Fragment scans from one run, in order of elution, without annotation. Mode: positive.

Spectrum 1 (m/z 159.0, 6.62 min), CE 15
strong (>30%): 91.7 99.0 104.6 114.1 117.0 133.0 141.4 149.2
medium (5-30%): 82.1

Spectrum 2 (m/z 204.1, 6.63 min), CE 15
strong (>30%): 85.0
medium (5-30%): 144.1 145.0 204.1
weak (<5%): 84.1 85.5 133.0 143.7 145.0 167.9

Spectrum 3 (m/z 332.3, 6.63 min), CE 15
strong (>30%): 91.1 240.3 332.3
medium (5-30%): 138.9 163.0 165.0 185.1 219.0 241.3
weak (<5%): 183.0

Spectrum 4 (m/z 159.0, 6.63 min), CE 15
strong (>30%): 79.0 101.0 117.0 131.0 150.2

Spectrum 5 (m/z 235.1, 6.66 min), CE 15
strong (>30%): 78.2 94.1 135.0 138.9 139.0 157.0 159.0 220.0

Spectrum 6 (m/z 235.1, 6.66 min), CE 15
strong (>30%): 85.1 125.1 139.0 139.2 156.8 192.1 235.1

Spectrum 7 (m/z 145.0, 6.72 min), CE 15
strong (>30%): 62.5 62.6 75.0 82.6 89.5 103.8 109.4 116.9 135.7
medium (5-30%): 144.8

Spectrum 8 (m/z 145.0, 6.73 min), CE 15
strong (>30%): 109.1 115.7 122.2
medium (5-30%): 58.8

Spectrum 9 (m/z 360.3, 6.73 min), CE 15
strong (>30%): 360.3
medium (5-30%): 53.3 66.0 92.1 116.9 152.3 224.7 268.3 268.3 269.0

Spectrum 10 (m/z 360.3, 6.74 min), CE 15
strong (>30%): 91.1 268.3 268.3 360.3
medium (5-30%): 209.2 269.3 269.3 279.1 282.5 323.9

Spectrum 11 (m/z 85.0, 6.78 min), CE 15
strong (>30%): 55.6 60.5 64.0 64.5 66.9 68.2 69.0 72.1 73.9 76.4

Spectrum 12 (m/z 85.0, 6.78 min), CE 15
strong (>30%): 58.4 71.1

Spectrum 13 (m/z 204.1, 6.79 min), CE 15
strong (>30%): 85.0 94.0 100.0 144.1 204.1
medium (5-30%): 107.9 110.7 152.3 162.1 197.4

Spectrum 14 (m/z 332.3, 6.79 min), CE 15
strong (>30%): 91.1 332.3
medium (5-30%): 138.9 139.2 165.0 240.3 240.3 241.3 332.3
weak (<5%): 145.0

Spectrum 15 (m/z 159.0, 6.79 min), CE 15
strong (>30%): 87.0 89.0 113.0 113.0 117.0 154.7
medium (5-30%): 112.4

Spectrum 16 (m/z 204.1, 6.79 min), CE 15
strong (>30%): 85.0
medium (5-30%): 66.9 83.0 84.1 86.0 129.1 144.1 145.0 162.1 204.1

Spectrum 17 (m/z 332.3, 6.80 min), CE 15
strong (>30%): 240.3 332.3
medium (5-30%): 91.1 138.9 241.3 261.1
weak (<5%): 123.0 163.0 166.0 219.0

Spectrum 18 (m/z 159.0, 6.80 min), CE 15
strong (>30%): 79.0 90.3 91.0 116.0 117.0 125.0 129.0 132.0 132.0 133.0

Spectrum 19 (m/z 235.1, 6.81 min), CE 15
strong (>30%): 71.6 73.2 93.3 110.1 128.5 138.9 156.4 179.8 192.9 208.9

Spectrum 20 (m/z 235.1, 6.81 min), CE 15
strong (>30%): 73.0 79.0 87.0 131.4 139.9 161.0 165.0 173.2 212.6 226.4

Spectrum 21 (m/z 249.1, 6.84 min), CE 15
strong (>30%): 62.9 72.2 101.6 109.0 137.3 141.4 193.9 205.1 212.7 242.6

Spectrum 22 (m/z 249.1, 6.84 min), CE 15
strong (>30%): 116.5 121.4 159.0 180.4 189.5 190.0 197.9 232.1 233.9 237.5

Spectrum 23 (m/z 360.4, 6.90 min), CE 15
strong (>30%): 91.1 360.3
medium (5-30%): 53.2 171.9 247.5 252.8 268.3 294.0 298.8 338.6

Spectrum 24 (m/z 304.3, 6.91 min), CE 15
strong (>30%): 124.9 212.2 304.3
medium (5-30%): 91.1 139.9 195.1 202.1 212.2 249.0 293.4

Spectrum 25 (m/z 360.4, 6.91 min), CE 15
strong (>30%): 91.1 268.3 360.3
medium (5-30%): 102.7 104.9 188.4 207.0 222.9 268.3 284.3

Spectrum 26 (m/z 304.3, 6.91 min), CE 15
strong (>30%): 91.1 182.0 212.2 304.3
medium (5-30%): 141.0 168.7 258.2 267.0 269.0 272.1

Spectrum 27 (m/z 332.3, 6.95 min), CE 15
strong (>30%): 91.1 240.3 332.3
medium (5-30%): 81.0 138.9 146.7 157.0 168.5 206.9 241.3

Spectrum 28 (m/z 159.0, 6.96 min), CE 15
strong (>30%): 105.0 113.0 115.0 123.6 144.1 159.0

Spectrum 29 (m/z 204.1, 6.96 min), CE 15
strong (>30%): 85.0 125.0 138.6 161.0
medium (5-30%): 148.1

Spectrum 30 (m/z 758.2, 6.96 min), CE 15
strong (>30%): 281.0 341.0
medium (5-30%): 282.0 283.0 325.0 327.0 342.0 355.1 503.1 758.2

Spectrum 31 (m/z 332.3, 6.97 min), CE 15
strong (>30%): 240.3 332.3
medium (5-30%): 91.1 123.0 138.9 157.0 195.0 219.0 241.3 261.1

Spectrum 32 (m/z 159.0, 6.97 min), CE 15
strong (>30%): 57.5 63.0 79.0 99.1 101.0 101.2 117.0 131.1
medium (5-30%): 105.0

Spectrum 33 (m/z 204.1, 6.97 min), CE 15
strong (>30%): 79.1 95.1 174.2
medium (5-30%): 85.0 118.0 145.1

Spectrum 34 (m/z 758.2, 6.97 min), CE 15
strong (>30%): 147.1 221.1 281.0 283.0 341.0 355.1
medium (5-30%): 267.0 327.0 429.1 503.1

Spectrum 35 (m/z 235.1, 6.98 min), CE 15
strong (>30%): 67.8 90.7 115.4 125.9 138.9 139.9 153.3 165.7 208.0 235.1

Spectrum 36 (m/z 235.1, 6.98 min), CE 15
strong (>30%): 132.2 138.9 144.2
medium (5-30%): 93.0 127.2 158.4 161.1 166.0 219.0 222.3

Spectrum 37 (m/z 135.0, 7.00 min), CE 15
strong (>30%): 61.6 72.5 74.9 79.2 85.6 90.1 100.5 113.8 116.3 124.7

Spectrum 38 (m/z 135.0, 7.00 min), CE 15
strong (>30%): 51.6 54.1 70.6 87.7 93.5 132.5

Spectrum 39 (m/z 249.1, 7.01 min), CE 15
strong (>30%): 56.4 61.5 96.9 118.8 161.4 170.3 184.8 195.7 233.4 244.6

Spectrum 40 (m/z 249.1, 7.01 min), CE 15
strong (>30%): 68.5 133.0 141.0 153.0 156.4 180.6 184.0 195.0 199.0 246.3

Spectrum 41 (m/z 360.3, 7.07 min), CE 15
strong (>30%): 94.0 112.5 159.6 192.1 200.6 268.3 323.0 328.5 360.3
medium (5-30%): 118.1

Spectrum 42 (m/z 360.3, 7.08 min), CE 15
strong (>30%): 360.4
medium (5-30%): 91.1 118.7 175.2 220.9 268.3 279.1 306.2 315.6 352.9

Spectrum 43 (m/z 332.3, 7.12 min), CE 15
strong (>30%): 240.3 332.3
medium (5-30%): 58.1 91.1 92.1 123.0 137.1 138.9 165.0 201.0

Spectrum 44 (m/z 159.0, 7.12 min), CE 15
strong (>30%): 57.5 63.5 121.5 126.6 159.1
medium (5-30%): 57.7 58.0 59.0 106.7 119.7

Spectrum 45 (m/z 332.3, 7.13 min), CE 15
strong (>30%): 240.3 332.3 332.3
medium (5-30%): 91.1 138.9 157.0 195.0 201.0 241.3 261.1

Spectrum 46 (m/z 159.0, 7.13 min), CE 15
strong (>30%): 87.0 100.0 105.0 107.0 117.0 139.4 159.0

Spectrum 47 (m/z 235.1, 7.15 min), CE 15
strong (>30%): 55.0 79.4 98.2 130.2 135.7 139.5 159.3 196.7 227.5 230.9

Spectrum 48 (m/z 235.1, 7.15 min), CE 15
strong (>30%): 79.0 119.0 125.0 138.9 191.0 219.0
medium (5-30%): 116.8 141.0 235.4

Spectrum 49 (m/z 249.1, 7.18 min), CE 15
strong (>30%): 67.2 70.3 99.3 152.6 154.1 166.6 177.0 177.4 182.7 228.7

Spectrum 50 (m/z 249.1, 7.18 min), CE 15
strong (>30%): 72.3 139.0 149.2 161.1 207.6 216.1 216.3

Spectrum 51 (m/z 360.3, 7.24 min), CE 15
strong (>30%): 360.3
medium (5-30%): 84.8 109.2 133.7 157.7 220.9 221.1 268.3 298.9 360.4

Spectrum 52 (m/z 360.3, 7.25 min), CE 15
strong (>30%): 268.3 360.3
medium (5-30%): 85.7 141.2 239.0 245.1 250.6 257.8 261.1 264.1

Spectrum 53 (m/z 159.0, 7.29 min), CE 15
strong (>30%): 52.2 86.1 86.2 96.9 112.5 121.7 131.0 133.2 148.0 151.4

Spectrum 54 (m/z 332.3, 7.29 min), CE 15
strong (>30%): 91.1 138.9 240.3 332.3
medium (5-30%): 157.0 164.0 166.0 191.0 195.0 241.3

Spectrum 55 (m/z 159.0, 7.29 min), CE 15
strong (>30%): 97.0 103.0 104.0 112.0 115.0 118.0 130.0 142.2

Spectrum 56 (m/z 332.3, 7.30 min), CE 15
strong (>30%): 240.3 332.3
medium (5-30%): 91.1 138.9 163.0 201.0 241.3
weak (<5%): 117.0 191.0 219.0

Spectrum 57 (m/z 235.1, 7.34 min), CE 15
strong (>30%): 123.0 138.9 140.9
medium (5-30%): 70.1 71.0 107.0 120.9 131.0 166.9 191.0

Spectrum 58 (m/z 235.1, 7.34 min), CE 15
strong (>30%): 105.3 115.0 138.9 139.2 157.0 173.7 175.0 180.1 195.0

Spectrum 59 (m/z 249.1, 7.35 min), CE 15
strong (>30%): 84.9 86.7 105.3 118.0 118.4 123.2 150.3 153.5 189.8 223.7

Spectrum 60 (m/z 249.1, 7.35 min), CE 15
strong (>30%): 52.1 75.1 96.1 115.0 133.3 173.1 177.2 188.8 226.3 232.0

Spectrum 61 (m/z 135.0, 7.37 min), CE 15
strong (>30%): 56.1 61.7 63.3 70.8 76.8 81.6 96.9 101.2 114.1 123.4

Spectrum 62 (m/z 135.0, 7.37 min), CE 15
strong (>30%): 79.1 79.3 88.7 95.9 102.1 130.9 135.0 135.0
medium (5-30%): 79.0

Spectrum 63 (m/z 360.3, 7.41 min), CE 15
strong (>30%): 81.6 91.1 145.8 155.9 166.0 268.3 289.9 314.7 340.4 360.4

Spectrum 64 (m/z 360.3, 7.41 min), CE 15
strong (>30%): 360.3
medium (5-30%): 91.1 176.5 190.8 247.8 268.3 276.0 296.7 311.1 325.1

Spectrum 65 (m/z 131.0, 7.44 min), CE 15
strong (>30%): 57.5 58.6 73.0 74.7 74.8 86.0 96.1 110.6 111.3 119.2

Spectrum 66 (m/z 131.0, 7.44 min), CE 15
strong (>30%): 51.6 65.1 72.5 74.1 94.0 112.5

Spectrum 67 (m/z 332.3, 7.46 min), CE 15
strong (>30%): 240.3 332.3
medium (5-30%): 91.1 92.1 138.9 201.0 201.0 241.3 244.3 261.1

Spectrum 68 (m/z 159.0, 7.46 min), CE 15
strong (>30%): 61.0 103.0 117.0 117.0 119.0 131.0 147.6

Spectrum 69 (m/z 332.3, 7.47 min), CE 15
strong (>30%): 240.3 332.3
medium (5-30%): 91.1 138.9 157.0 157.0 165.0 203.0 219.0 241.3

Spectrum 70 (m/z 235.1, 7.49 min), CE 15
strong (>30%): 100.4 101.3 111.4 127.7 138.9 143.0 170.9 175.3 188.7 213.6

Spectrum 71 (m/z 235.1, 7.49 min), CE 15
strong (>30%): 79.0 129.2 138.9 175.1 195.1 208.5
medium (5-30%): 93.7 130.0 153.4 193.0

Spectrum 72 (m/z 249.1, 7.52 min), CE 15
strong (>30%): 67.8 72.4 115.3 139.7 153.0 187.9 191.8 202.5 206.5 227.7

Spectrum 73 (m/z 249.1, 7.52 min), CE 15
strong (>30%): 85.1 90.5 114.1 146.5 166.7 213.7 215.7 222.7 226.5 244.1

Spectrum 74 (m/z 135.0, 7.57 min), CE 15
strong (>30%): 50.9 66.2 76.3 78.8 92.5 103.3 108.7 115.2 122.0 123.7

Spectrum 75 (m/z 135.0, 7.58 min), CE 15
strong (>30%): 63.0 79.0 83.4 87.1 117.1 135.0
medium (5-30%): 103.4 123.9

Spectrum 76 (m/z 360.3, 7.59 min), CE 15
strong (>30%): 64.3 107.1 109.6 142.8 265.2 268.3 269.3 297.7 333.5 360.3

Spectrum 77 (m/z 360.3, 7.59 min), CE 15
strong (>30%): 269.3 360.4
medium (5-30%): 91.1 140.4 173.6 207.0 255.9 268.3 279.1 340.4

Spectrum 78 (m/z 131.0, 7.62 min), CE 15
strong (>30%): 53.2 56.0 57.7 77.9 80.9 83.8 96.8 102.3 107.8 119.9

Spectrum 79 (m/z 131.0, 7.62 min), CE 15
strong (>30%): 111.4 116.3 129.1

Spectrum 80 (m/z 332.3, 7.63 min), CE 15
strong (>30%): 91.1 240.3 332.3
medium (5-30%): 58.1 138.9 141.0 201.0 219.0
weak (<5%): 195.0 261.1

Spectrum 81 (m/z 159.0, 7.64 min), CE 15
strong (>30%): 65.9 92.5 93.1 113.0 114.0 117.0 121.0 131.0
medium (5-30%): 101.0 129.0

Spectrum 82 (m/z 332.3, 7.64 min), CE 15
strong (>30%): 240.3 332.3
medium (5-30%): 91.1 123.0 138.9 165.0 219.0 241.3 262.1 263.8

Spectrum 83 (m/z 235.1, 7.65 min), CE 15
strong (>30%): 64.6 68.4 90.2 90.4 104.6 136.1 138.9 147.3
medium (5-30%): 59.2 204.7

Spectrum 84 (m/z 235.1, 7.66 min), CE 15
strong (>30%): 54.2 117.7 129.0 154.0 157.0 157.3 163.4 226.8 235.1
medium (5-30%): 85.7

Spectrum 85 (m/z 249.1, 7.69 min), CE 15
strong (>30%): 61.2 64.4 115.6 118.0 148.7 162.3 164.4 195.9 235.0 249.1

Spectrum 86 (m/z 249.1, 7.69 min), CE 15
strong (>30%): 84.9 91.9 114.7 115.1 187.0 189.2 237.2 249.1
medium (5-30%): 64.0 235.8

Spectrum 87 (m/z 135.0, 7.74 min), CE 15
strong (>30%): 51.3 59.3 64.3 80.9 94.5 105.0 107.9 111.4 125.3 133.0

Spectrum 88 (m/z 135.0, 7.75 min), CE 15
strong (>30%): 65.8 101.2 117.8 135.0

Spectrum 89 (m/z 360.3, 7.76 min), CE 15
strong (>30%): 87.6 96.7 172.1 191.0 257.2 268.3 279.1 289.0 310.7 360.3

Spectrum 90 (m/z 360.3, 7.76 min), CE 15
strong (>30%): 268.3 360.4
medium (5-30%): 129.1 133.7 177.5 183.0 218.0 268.3 282.1 360.2

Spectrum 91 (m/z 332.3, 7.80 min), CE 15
strong (>30%): 240.3 332.3
medium (5-30%): 91.1 123.0 138.9 157.0 195.0 219.0 241.3 261.1

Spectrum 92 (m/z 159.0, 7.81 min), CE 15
strong (>30%): 117.0 159.0
medium (5-30%): 62.0 76.8 78.1 89.0 101.0 113.0 115.0 142.0

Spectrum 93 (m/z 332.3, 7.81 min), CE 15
strong (>30%): 240.3 332.3
medium (5-30%): 91.1 123.0 138.9 141.0 147.0 219.0 241.3 261.1

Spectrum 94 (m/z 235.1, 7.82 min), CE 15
strong (>30%): 71.1 83.0 89.5 93.1 111.3 118.6 133.6 138.9 212.6 230.6

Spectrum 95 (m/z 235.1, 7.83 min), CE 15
strong (>30%): 80.1 139.9 157.0 175.1 235.0
medium (5-30%): 66.2 172.1 194.4 230.1 235.0

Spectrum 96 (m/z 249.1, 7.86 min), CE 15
strong (>30%): 99.7 116.1 131.6 136.7 146.2 171.2 180.0 210.3 212.1 235.9

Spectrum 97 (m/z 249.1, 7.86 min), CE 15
strong (>30%): 67.2 68.6 133.0 185.7
medium (5-30%): 76.5 99.9 143.5 151.4 159.9 168.5

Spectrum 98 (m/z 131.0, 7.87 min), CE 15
strong (>30%): 55.0 71.5 80.7 91.9 100.5 101.2 105.4 120.9 126.0 126.4

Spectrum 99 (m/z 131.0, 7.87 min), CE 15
strong (>30%): 85.1
medium (5-30%): 106.2

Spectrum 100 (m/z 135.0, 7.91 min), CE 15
strong (>30%): 55.7 74.9 92.7 94.9 96.5 101.2 103.3 111.5 130.7 131.2

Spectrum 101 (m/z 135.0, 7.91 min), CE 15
strong (>30%): 80.0 105.0

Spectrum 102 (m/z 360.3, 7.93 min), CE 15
strong (>30%): 50.5 70.0 175.3 191.5 234.1 245.5 268.3 320.5 357.7 360.3

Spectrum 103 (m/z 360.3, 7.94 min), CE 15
strong (>30%): 360.4
medium (5-30%): 71.3 91.1 137.1 163.9 181.0 201.8 268.3 269.3 310.2

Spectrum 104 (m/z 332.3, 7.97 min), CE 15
strong (>30%): 240.3 332.3
medium (5-30%): 91.1 138.9 149.0 157.0 165.0 219.0 241.3 241.3

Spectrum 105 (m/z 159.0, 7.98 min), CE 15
strong (>30%): 77.0 79.0 103.0 112.0 114.0 117.0 138.3 141.0 142.0 159.0

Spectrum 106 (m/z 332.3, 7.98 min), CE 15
strong (>30%): 240.3 332.3
medium (5-30%): 91.1 138.9 139.0 163.0 191.0 201.0 217.0 219.0

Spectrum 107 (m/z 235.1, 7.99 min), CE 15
strong (>30%): 60.8 61.1 62.7 77.7 81.6 127.7 138.9 140.9 190.0 217.6

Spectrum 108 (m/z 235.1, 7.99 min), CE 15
strong (>30%): 87.0 123.0 138.9 157.0 183.6 235.1
medium (5-30%): 53.6 54.5 193.0 235.4

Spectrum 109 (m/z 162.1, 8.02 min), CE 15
strong (>30%): 77.0 85.0 102.1 148.0 162.1

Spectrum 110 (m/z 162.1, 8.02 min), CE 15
strong (>30%): 85.0 91.0
medium (5-30%): 86.0

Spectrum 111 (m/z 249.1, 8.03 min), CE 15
strong (>30%): 74.9 88.7 95.6 103.4 150.0 155.7 182.1 186.7 195.1 224.8

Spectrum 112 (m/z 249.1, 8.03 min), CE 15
strong (>30%): 60.5 72.6 101.0 144.2 147.3 151.0 160.7 191.0 245.4 247.6

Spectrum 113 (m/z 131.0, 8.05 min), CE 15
strong (>30%): 52.0 69.0 80.3 80.6 86.7 91.6 95.5 105.8 118.5 123.4

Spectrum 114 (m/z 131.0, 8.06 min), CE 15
strong (>30%): 112.1 115.0

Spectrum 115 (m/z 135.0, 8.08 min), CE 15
strong (>30%): 52.1 69.1 74.3 84.3 105.4 113.5 117.5 121.0 123.8 127.2

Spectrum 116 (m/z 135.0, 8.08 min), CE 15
strong (>30%): 52.8 92.2 96.7 135.0

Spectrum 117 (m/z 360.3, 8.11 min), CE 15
strong (>30%): 79.4 81.5 124.8 228.6 268.3 268.3 269.3 297.7 360.3 360.4

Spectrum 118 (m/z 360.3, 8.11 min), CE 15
strong (>30%): 360.3 360.4
medium (5-30%): 91.1 102.1 198.1 214.2 239.3 268.3 276.0 320.6

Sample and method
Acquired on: Waters SYNAPT G2-S
